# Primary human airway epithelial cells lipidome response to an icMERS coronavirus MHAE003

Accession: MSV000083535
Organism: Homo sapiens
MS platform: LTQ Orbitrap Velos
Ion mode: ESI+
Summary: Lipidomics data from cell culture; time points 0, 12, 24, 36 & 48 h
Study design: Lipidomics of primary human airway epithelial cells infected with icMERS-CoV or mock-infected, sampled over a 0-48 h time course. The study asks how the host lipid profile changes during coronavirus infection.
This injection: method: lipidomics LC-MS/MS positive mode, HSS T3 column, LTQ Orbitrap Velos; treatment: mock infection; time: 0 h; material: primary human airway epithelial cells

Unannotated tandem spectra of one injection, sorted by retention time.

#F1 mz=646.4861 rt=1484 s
++++ (> 60 %) | 534.5062
++ (5–25 %) | 631.5881	599.6258	422.3988	541.5710	533.7621	475.5198	492.5003
+ (≤ 5 %) | 535.2593	574.5891	518.5485

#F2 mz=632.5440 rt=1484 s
++++ (> 60 %) | 408.2945	632.5455	520.4196
++ (5–25 %) | 254.1718
+ (≤ 5 %) | 478.4221	366.2967

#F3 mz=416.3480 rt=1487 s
++++ (> 60 %) | 398.3856
+++ (25–60 %) | 399.3529
++ (5–25 %) | 356.3606	360.2365	397.4212	381.3806	342.4106	370.3545	380.3606	310.3816	361.0873	272.3175	359.3060
+ (≤ 5 %) | 296.3569	371.3572	324.3258	300.2990	149.1460

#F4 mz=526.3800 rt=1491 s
++++ (> 60 %) | 184.0728
+++ (25–60 %) | 104.1068	526.3743	185.0765	186.0771
++ (5–25 %) | 105.1100	508.3647	470.1181
+ (≤ 5 %) | 106.1103

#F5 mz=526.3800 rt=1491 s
++++ (> 60 %) | 508.4490
+++ (25–60 %) | 507.4816
++ (5–25 %) | 184.0402	185.0396	509.4307
+ (≤ 5 %) | 186.0119	506.4643	470.2102

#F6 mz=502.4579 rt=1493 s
++++ (> 60 %) | 390.3917
+++ (25–60 %) | 363.3507
++ (5–25 %) | 389.4282	485.3875	391.2739	484.4202	140.1225
+ (≤ 5 %) | 251.2117

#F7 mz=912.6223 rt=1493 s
++++ (> 60 %) | 227.2174	895.7369
++ (5–25 %) | 309.2896	894.9211
+ (≤ 5 %) | 431.3217	800.8177	487.4381	359.4091	475.3817	303.2004	271.3021

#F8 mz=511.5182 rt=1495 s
++++ (> 60 %) | 256.2659
++ (5–25 %) | 493.4064	494.4192	455.1830
+ (≤ 5 %) | 453.3651	257.1229	475.3523	451.4008	502.8858

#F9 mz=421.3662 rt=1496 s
++++ (> 60 %) | 421.3632	109.1010	403.3561	123.1165	151.1479
+++ (25–60 %) | 95.0854	137.1321	111.1167	149.1322	97.1011	140.1431	135.1166
++ (5–25 %) | 385.3452	191.1789	111.0440	376.2587	121.1010	137.0958

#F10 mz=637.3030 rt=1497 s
++++ (> 60 %) | 581.2411
+++ (25–60 %) | 525.1792
++ (5–25 %) | 393.0851	637.3032	337.0229
+ (≤ 5 %) | 469.1165	184.0728

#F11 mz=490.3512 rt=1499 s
++++ (> 60 %) | 473.3540
+++ (25–60 %) | 472.4365
++ (5–25 %) | 347.1804	434.2590	433.3170
+ (≤ 5 %) | 444.4143	416.3061	417.3716	445.4765	336.3610	378.3799

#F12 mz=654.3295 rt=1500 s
++++ (> 60 %) | 486.4265	389.2887	140.1429
+++ (25–60 %) | 542.4395	582.5209	501.4128	485.3817
++ (5–25 %) | 460.4109	390.2975	515.4277	639.5435	597.5072	374.3001	541.4468	500.4454	363.2728	184.0714	527.4207

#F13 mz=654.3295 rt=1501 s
++++ (> 60 %) | 637.3978
+++ (25–60 %) | 542.5126
++ (5–25 %) | 501.5026	636.5957	486.4720	582.5883	639.6759	597.5756	389.3184	596.6093	515.5354	594.5999
+ (≤ 5 %) | 635.6295	500.4303	369.3178	593.6572	581.4504	485.4524

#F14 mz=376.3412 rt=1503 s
++++ (> 60 %) | 131.0798
+++ (25–60 %) | 376.3374	113.0552
++ (5–25 %) | 83.0681	293.3418	111.1202	302.3773
+ (≤ 5 %) | 149.1776	191.2391	275.3453	123.1418	163.2127	320.3655	137.1625	274.0819	235.2893	261.2533

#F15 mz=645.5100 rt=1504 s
++++ (> 60 %) | 645.5158
+++ (25–60 %) | 517.3961
++ (5–25 %) | 431.3357	559.4554
+ (≤ 5 %) | 461.3326	487.3974	129.1271	533.3871	363.2728	460.4113	186.1122	490.3869	111.1168	364.2791

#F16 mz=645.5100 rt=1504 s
++++ (> 60 %) | 517.5059
+++ (25–60 %) | 431.4268
++ (5–25 %) | 559.5278	487.4909	533.4777	461.4119
+ (≤ 5 %) | 364.3618	615.6451	518.4388	460.4838	490.5876	532.6141	432.1677

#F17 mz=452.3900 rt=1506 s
++++ (> 60 %) | 435.4328
+++ (25–60 %) | 434.4359
+ (≤ 5 %) | 298.3572	437.4234	436.2694	392.4133

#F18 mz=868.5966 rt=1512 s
++++ (> 60 %) | 227.2001	171.1376
++ (5–25 %) | 309.2784	199.1688
+ (≤ 5 %) | 111.0439	644.4691	155.0699	99.0439	207.9977	133.0855

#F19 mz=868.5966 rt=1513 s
++++ (> 60 %) | 227.2227	851.7247
++ (5–25 %) | 309.3245	756.7312	199.1865	850.6729	755.7681	644.7095
+ (≤ 5 %) | 487.4156	782.8589	683.7501	431.3749	475.3950	781.7386	783.8185	303.1947	725.5616	531.5079

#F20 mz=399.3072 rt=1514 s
++++ (> 60 %) | 343.1624	381.3474	299.2021
++ (5–25 %) | 380.3940	339.2671	382.3483	255.2376	337.3247	287.1360	338.3208	199.0618	357.4329	341.3117	273.1588	371.3701	277.2178	363.3860	368.4420

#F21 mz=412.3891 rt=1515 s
++++ (> 60 %) | 395.3703
+++ (25–60 %) | 357.2251	412.3842	367.1570
++ (5–25 %) | 394.4392	350.3374	396.3517	231.2247	355.3581	291.1717	353.3215	287.2681	385.3917	339.3461	273.2076	329.2184	269.3307	369.3979

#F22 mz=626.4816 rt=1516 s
++++ (> 60 %) | 609.5917
+++ (25–60 %) | 283.2967	514.4868
++ (5–25 %) | 608.6669
+ (≤ 5 %) | 610.3555

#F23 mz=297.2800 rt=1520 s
++++ (> 60 %) | 279.2776
+++ (25–60 %) | 261.2625
++ (5–25 %) | 241.0373	185.1569	199.1643	227.2348	280.2540	209.1832	97.0986	213.2679	177.1703	123.1359
+ (≤ 5 %) | 135.1147	253.2935	255.1915	171.0894	251.2544	239.2292

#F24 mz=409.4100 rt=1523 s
++++ (> 60 %) | 391.3746	140.0542
+++ (25–60 %) | 409.4047
++ (5–25 %) | 392.3729	287.1385	373.3796	390.4203	353.2217	335.3611	149.0052	336.3433	351.3389	123.0767
+ (≤ 5 %) | 377.3453	163.0472	349.4045	363.3144	367.3094

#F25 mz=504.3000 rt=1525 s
++++ (> 60 %) | 443.3169	461.3182
++ (5–25 %) | 486.3958	391.3712	444.0081
+ (≤ 5 %) | 485.4878	364.3787	390.3943	462.3601

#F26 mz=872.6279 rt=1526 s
++++ (> 60 %) | 227.1875	687.7703
+++ (25–60 %) | 855.8104
++ (5–25 %) | 854.7339	227.8705	760.8511	359.3639	303.2346
+ (≤ 5 %) | 813.7118	759.8115	811.7358	215.1889	271.2668	686.6328

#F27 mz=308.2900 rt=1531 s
++++ (> 60 %) | 290.2993
+++ (25–60 %) | 206.2584
++ (5–25 %) | 220.2232	97.1256	192.1811	111.0468	234.2467	180.1622	164.2060	138.1222	166.1505	152.1227	251.1924	210.2349	175.1659	291.1931	161.1038	140.1801

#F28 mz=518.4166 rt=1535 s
++++ (> 60 %) | 406.3336
+++ (25–60 %) | 321.3098	444.4503
++ (5–25 %) | 501.3811	500.4882	458.4460	149.0141	138.0689	209.1260
+ (≤ 5 %) | 347.2951	407.1761	459.4283	510.0207	375.2555	462.4383	402.4214	499.4941	483.4398

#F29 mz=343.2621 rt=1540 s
++++ (> 60 %) | 217.1097
+++ (25–60 %) | 287.1790
++ (5–25 %) | 325.3054	189.0746
+ (≤ 5 %) | 217.8660	285.3089	326.3833	85.0992	259.1765	312.3625

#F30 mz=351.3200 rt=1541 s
++++ (> 60 %) | 333.3337	293.3197
+++ (25–60 %) | 239.1968
++ (5–25 %) | 315.3165	109.0868	123.0869	309.3357	151.1310	295.2100	191.1754	165.1185	207.1920	305.3189	137.1002
+ (≤ 5 %) | 111.1159	205.1806	275.3461	95.0769

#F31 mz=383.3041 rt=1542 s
++++ (> 60 %) | 327.2136
+++ (25–60 %) | 365.3267
++ (5–25 %) | 323.2899	364.3323	138.1085	261.1674	309.2349	366.3203	257.1900	185.1543	155.0323	299.2332	225.1893	341.2955	239.1523	267.1950	321.3389	281.3056

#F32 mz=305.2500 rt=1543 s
++++ (> 60 %) | 287.2887
+++ (25–60 %) | 175.1058	149.0742	179.1231	135.0353
++ (5–25 %) | 217.1458	163.1253	221.1724	203.1105	231.1815	165.1188	151.0491	189.1201	193.1989	207.1399	177.1441	235.1696	219.2383

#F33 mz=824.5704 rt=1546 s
++++ (> 60 %) | 227.1958
+++ (25–60 %) | 807.6748
++ (5–25 %) | 171.0698	806.8337	309.2941
+ (≤ 5 %) | 199.1069	487.4324	431.2795	531.4386

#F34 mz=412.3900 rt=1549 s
++++ (> 60 %) | 356.2661	394.3922
+++ (25–60 %) | 395.2721
++ (5–25 %) | 393.3871	357.2755	300.3209	354.3498	376.4012	377.3422	384.4323	365.3986	352.4186	366.3353
+ (≤ 5 %) | 338.2950	268.3015	370.2729	339.3717	353.3478

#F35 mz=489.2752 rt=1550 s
++++ (> 60 %) | 433.3034
+++ (25–60 %) | 471.3971
++ (5–25 %) | 415.3219	359.2207	434.0986

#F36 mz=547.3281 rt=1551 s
++++ (> 60 %) | 529.5062
+++ (25–60 %) | 487.2952	528.4354
++ (5–25 %) | 489.4918	488.3850	530.4293	434.4677	491.4771	435.3615	511.5820	490.7705	503.4936	501.4752	512.6210
+ (≤ 5 %) | 421.3802	391.3855	505.5945	377.3981

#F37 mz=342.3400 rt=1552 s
++++ (> 60 %) | 342.3358	324.3253
+++ (25–60 %) | 282.3150	312.3254
++ (5–25 %) | 268.2712	269.2737
+ (≤ 5 %) | 283.2617	267.2685	294.3144	296.3304	299.3129	257.2472	97.1009	296.2924

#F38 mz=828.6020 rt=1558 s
++++ (> 60 %) | 227.1620
++ (5–25 %) | 811.6552	810.5889	171.1042	716.6469	309.3286	490.2972	489.3471	475.4613	741.6179	359.3085
+ (≤ 5 %) | 303.2070	643.7361	271.2103	459.3594	391.4174

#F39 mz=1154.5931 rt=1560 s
++++ (> 60 %) | 1042.9967	1136.6086	1137.8439
+++ (25–60 %) | 898.6550	1041.5566	999.8011	876.8671
++ (5–25 %) | 1111.0966	905.2435	1119.0406	772.4241	699.4635	1120.1444	1111.9225	1072.8789	872.6768	935.6509	1025.9015

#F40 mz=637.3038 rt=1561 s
++++ (> 60 %) | 581.2413
+++ (25–60 %) | 525.1793	184.0729
++ (5–25 %) | 637.3031	393.0852	337.0230
+ (≤ 5 %) | 469.1166	313.2042	185.0762	295.1935

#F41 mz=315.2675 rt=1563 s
++++ (> 60 %) | 231.2425	297.3570
++ (5–25 %) | 203.1224
+ (≤ 5 %) | 258.2615	259.2578	245.1615	217.2258	149.0920

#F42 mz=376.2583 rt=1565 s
++++ (> 60 %) | 358.2982	262.2125
+++ (25–60 %) | 293.2765	357.4337	263.2004	302.2129
++ (5–25 %) | 222.2317	320.2267	131.0633	260.2393	359.2505	154.1473	341.3412	223.1642	123.0965	165.1867	316.2999	261.3064

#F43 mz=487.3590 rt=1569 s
++++ (> 60 %) | 360.2227	469.4235
+++ (25–60 %) | 361.2230	468.4572	431.2223
++ (5–25 %) | 443.3954	251.2086	429.2971	430.3901	470.4703	427.3618	233.1077	365.3610	367.3488	389.4123	451.3067	444.4045	452.4853

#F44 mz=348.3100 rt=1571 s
++++ (> 60 %) | 330.2488	151.1556
+++ (25–60 %) | 152.0323	331.2466
++ (5–25 %) | 286.3120	312.2794	313.2336	89.0522	134.0689	304.2501	292.3460	165.1908	264.1942	123.1642	274.3448	133.0542	194.1290	278.3156

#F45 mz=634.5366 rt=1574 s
++++ (> 60 %) | 616.5731	522.5128	617.5399
+++ (25–60 %) | 493.5444
++ (5–25 %) | 521.8743	574.5771	576.5322	578.2329	353.2536	184.1722	410.3948	587.5800	588.6033	591.2418	560.6102	475.4469	598.7608	409.4351

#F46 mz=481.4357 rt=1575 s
++++ (> 60 %) | 463.5056
+++ (25–60 %) | 462.5047	425.3447
++ (5–25 %) | 464.4657	421.4879	423.4314	445.5358	407.4297	435.4503	424.4886	393.3661	449.4751
+ (≤ 5 %) | 359.3477	229.1281	351.3926	437.4460	365.2962	405.3865

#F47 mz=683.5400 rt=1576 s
++++ (> 60 %) | 627.2821	369.1814
++ (5–25 %) | 571.2198	599.2525	543.1870	313.1193	427.1891	655.3125	353.1512
+ (≤ 5 %) | 181.0245	573.4117	283.1092	102.1273	259.1086	597.4697	647.4543	516.3984	195.0363

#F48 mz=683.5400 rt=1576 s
++++ (> 60 %) | 627.4028
++ (5–25 %) | 429.1607	665.4708	628.4051	647.5829	571.4587	369.3271	666.5363	427.1987	607.7587	355.1823	625.5716	341.0175
+ (≤ 5 %) | 653.5917	623.5158	655.2738	609.7089	530.5394

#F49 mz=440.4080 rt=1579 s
++++ (> 60 %) | 422.3814	440.4015
+++ (25–60 %) | 423.4233	384.2700
++ (5–25 %) | 185.1486	394.3571	310.3316	405.4554	380.4226	385.4152	404.4234	366.3746	395.4173	356.3089	383.3476	342.3889
+ (≤ 5 %) | 382.3910	245.2441

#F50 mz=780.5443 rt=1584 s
++++ (> 60 %) | 227.2047
+++ (25–60 %) | 763.6591	171.1174
++ (5–25 %) | 762.9528	721.6046
+ (≤ 5 %) | 487.4404	431.2822	761.9950	667.6866

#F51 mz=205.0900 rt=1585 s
++++ (> 60 %) | 135.0510	149.0470	163.0811	187.1801
++ (5–25 %) | 121.1233	163.9776	161.1686	147.0539	177.1888	107.0999
+ (≤ 5 %) | 119.1375	162.2007	148.1095	176.2013	137.1411	188.1415

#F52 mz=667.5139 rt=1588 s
++++ (> 60 %) | 580.4093	496.3523
++ (5–25 %) | 524.3464	667.5226	440.2897	376.2581	543.4011
+ (≤ 5 %) | 146.9816	184.0725	229.1432	563.2626	650.5539	100.1114	513.7351	439.9627	483.8859	624.9804	301.3286

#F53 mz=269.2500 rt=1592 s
++++ (> 60 %) | 228.1501
+++ (25–60 %) | 185.1936	226.1506
++ (5–25 %) | 125.0497	211.1208	207.1924	177.1832	124.0126	241.2462	85.1191	252.2668	121.0900	159.1352	172.1798	148.9737

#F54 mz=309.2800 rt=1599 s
++++ (> 60 %) | 291.2641
++ (5–25 %) | 263.2719	273.2651	137.0770	165.1402	207.1126	225.1548	151.1030	123.0610	179.1683	109.0714	239.2820	211.1402	111.0756	253.2172	251.2163	197.2307	183.1834

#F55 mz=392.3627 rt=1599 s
++++ (> 60 %) | 308.1963
+++ (25–60 %) | 374.2433
++ (5–25 %) | 336.2398	207.1109	123.1166
+ (≤ 5 %) | 109.1009	95.0850	374.3461	224.1382	111.1164	294.3184	137.1315	135.0802	334.2807	97.1010	123.9338

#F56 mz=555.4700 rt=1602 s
++++ (> 60 %) | 538.5029	546.5556
+++ (25–60 %) | 537.4974
++ (5–25 %) | 499.4444	311.3195	498.4876	312.3459	497.5247	495.5031	536.7488
+ (≤ 5 %) | 481.5096	479.4964	443.3701	467.4873	327.2726	369.3932	520.5327	509.4028

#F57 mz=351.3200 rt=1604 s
++++ (> 60 %) | 333.3492	293.3186
++ (5–25 %) | 109.0856	315.3355	309.3558	123.1024	151.1201	295.2837	165.1561	305.2903	137.0703	207.2411	231.2021	193.1813	253.2961
+ (≤ 5 %) | 239.2123	267.2989	191.1841

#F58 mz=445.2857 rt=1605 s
++++ (> 60 %) | 389.2233
+++ (25–60 %) | 445.2859
+ (≤ 5 %) | 333.1602

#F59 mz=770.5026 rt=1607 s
++++ (> 60 %) | 376.2588	466.2688
+++ (25–60 %) | 770.5040	567.3530	483.2952
++ (5–25 %) | 549.3419	465.2844	382.2112	293.1852	668.4366	383.1953	686.4473
+ (≤ 5 %) | 184.0729	484.2784	365.1842	275.1748	585.3638	399.2389

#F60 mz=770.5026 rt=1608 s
++++ (> 60 %) | 466.3399	567.4525	668.5298	376.2950
++ (5–25 %) | 549.5110	465.3906	752.7148
+ (≤ 5 %) | 483.4238	293.2283	658.6208	629.7120	753.8081	711.6298	467.1523	383.2517	657.6516	275.2344

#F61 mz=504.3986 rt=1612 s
++++ (> 60 %) | 487.4360
+++ (25–60 %) | 476.4994	392.3583	361.2438
++ (5–25 %) | 377.2674	321.3361	378.2638	391.4002	364.3445	444.4767	251.1471	138.0817
+ (≤ 5 %) | 443.4101	445.4936	461.3702	446.5176	390.4247	209.1708

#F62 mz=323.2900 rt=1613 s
++++ (> 60 %) | 305.3225
+++ (25–60 %) | 287.2481
++ (5–25 %) | 265.2576	267.2561	247.2890	123.0390	109.1225	179.1636	137.0971	151.1470	155.0523	165.1949	281.2457	111.0831	211.1674	183.1462
+ (≤ 5 %) | 249.2725	95.0187

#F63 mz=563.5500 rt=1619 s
++++ (> 60 %) | 282.2572
+++ (25–60 %) | 545.5716
++ (5–25 %) | 507.4574	505.4987	503.5079	450.5056	451.3809	544.9453	506.5273	546.5939	422.3611	408.4376
+ (≤ 5 %) | 394.4451	479.4828	527.6742	531.2267	265.3170	391.3546

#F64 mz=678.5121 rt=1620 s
++++ (> 60 %) | 678.5133
++ (5–25 %) | 646.4874	184.0729	566.3882	557.4771	517.4095
+ (≤ 5 %) | 573.4715	631.5150	470.4084	524.3907	603.4703	475.3975	663.4882	534.3621	556.4678	501.4137	388.3301	474.3932

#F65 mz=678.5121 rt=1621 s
++++ (> 60 %) | 566.4204
+++ (25–60 %) | 646.5566
++ (5–25 %) | 573.5427	517.4803	631.5858	557.5374	661.5226	603.5398	184.0237	660.6144
+ (≤ 5 %) | 524.4088	567.0688	470.4315	586.5540	615.6161	534.4781	475.4287	575.6108

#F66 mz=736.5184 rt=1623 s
++++ (> 60 %) | 227.1653	719.5751
+++ (25–60 %) | 171.1168
++ (5–25 %) | 718.5243
+ (≤ 5 %) | 431.2815	487.3677	227.9677

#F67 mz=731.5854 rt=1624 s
++++ (> 60 %) | 731.5898	619.4644
+++ (25–60 %) | 533.4039
++ (5–25 %) | 577.4658	465.3407	645.5282	618.4798	184.0729
+ (≤ 5 %) | 98.0963	546.4110	563.4012	466.3492	516.4014	490.3496	658.5346	576.4800	589.4664

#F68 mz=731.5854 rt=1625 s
++++ (> 60 %) | 619.5703
++ (5–25 %) | 618.6578	533.5074	645.6431	620.2369
+ (≤ 5 %) | 466.4616	578.5789	577.7036	644.6871	713.7201	576.6280	532.5269

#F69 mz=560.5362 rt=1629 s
++++ (> 60 %) | 448.5023	421.4697
++ (5–25 %) | 542.5071	140.0975	336.3170
+ (≤ 5 %) | 543.4664	447.4835	309.3839	502.4761

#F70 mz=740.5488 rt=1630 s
++++ (> 60 %) | 227.2078
+++ (25–60 %) | 171.0900
++ (5–25 %) | 723.6299
+ (≤ 5 %) | 722.7253	359.2721	303.2385	271.2670

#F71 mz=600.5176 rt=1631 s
++++ (> 60 %) | 488.4480
++ (5–25 %) | 446.4318	376.2902	583.4437	487.6691	582.5875
+ (≤ 5 %) | 528.5800	585.5746	334.2492	465.2751	460.5506	489.5175

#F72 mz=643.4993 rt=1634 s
++++ (> 60 %) | 643.4999
++ (5–25 %) | 558.4356	557.4402	489.3779
+ (≤ 5 %) | 472.3747	587.4384	571.4556	613.5032	570.4479	514.3857	404.3107	569.4398

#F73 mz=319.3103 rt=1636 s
++++ (> 60 %) | 301.2535	273.1876
++ (5–25 %) | 217.1301	245.2432	300.3193	235.1554	193.1996	151.1492	203.1771	109.0751	135.1503	149.1059	249.2635	179.1565	163.2057	189.1051	177.1432	207.2621

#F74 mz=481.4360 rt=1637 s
++++ (> 60 %) | 463.4198	423.3849
++ (5–25 %) | 393.3229	462.4614	421.3597	368.2867	445.4403	425.2992	464.5003	407.3724	369.3616	231.0989	435.3976
+ (≤ 5 %) | 422.4163	449.3674	359.2312	424.3171	295.2252
